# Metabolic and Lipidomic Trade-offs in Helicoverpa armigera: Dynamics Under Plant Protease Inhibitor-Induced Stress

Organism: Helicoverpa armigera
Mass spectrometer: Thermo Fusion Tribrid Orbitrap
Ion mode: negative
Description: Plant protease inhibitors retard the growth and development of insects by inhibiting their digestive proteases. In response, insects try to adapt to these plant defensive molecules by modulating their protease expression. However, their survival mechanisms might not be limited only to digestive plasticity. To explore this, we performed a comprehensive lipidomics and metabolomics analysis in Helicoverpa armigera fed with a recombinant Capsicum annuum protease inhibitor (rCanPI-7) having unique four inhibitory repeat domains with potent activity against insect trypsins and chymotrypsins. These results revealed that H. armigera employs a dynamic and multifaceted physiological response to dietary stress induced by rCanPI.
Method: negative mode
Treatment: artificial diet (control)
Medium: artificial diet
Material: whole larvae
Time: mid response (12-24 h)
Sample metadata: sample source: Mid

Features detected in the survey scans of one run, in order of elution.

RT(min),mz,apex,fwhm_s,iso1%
8.05,593.469,1.8e4,21,-
8.05,978.531,1.5e4,23,61
8.05,605.377,1.0e4,11,-
8.05,729.383,1.0e4,12,-
8.08,771.516,4.9e4,48,-
8.08,595.496,4.0e4,18,41
8.08,585.475,2.2e4,18,40
8.08,615.405,1.9e4,16,43
8.08,563.341,1.5e4,23,-
8.08,975.477,1.4e4,45,56
8.11,907.490,2.3e4,30,52
8.11,619.470,1.2e4,16,-
8.11,1173.211,1.1e4,34,-
8.14,437.306,5.2e4,14,31
8.14,839.503,2.9e4,45,-
8.14,651.496,1.6e4,12,-
8.14,728.488,1.2e4,23,-
8.17,657.486,2.3e4,27,-
8.20,366.875,9.4e3,64,-
8.20,807.473,9.3e3,29,-
8.23,561.266,8.8e4,16,32
8.23,693.495,4.1e4,34,-
8.23,611.490,2.7e4,20,39
8.23,537.901,1.8e4,45,-
8.23,355.286,1.7e4,18,-
8.23,999.388,1.2e4,23,46
8.23,649.422,1.2e4,30,-
8.23,985.604,1.1e4,7,71
8.26,659.451,9.2e4,29,-
8.26,519.406,5.4e4,20,33
8.26,727.439,5.1e4,25,51
8.26,582.881,4.8e4,102,15
8.26,863.414,2.6e4,27,48
8.26,931.401,1.8e4,20,-
8.26,704.816,1.7e4,30,-
8.26,611.396,1.6e4,12,-
8.26,740.847,1.5e4,52,-
8.26,383.353,1.1e4,20,-
8.26,511.885,9.8e3,93,-
8.29,683.501,4.8e4,14,40
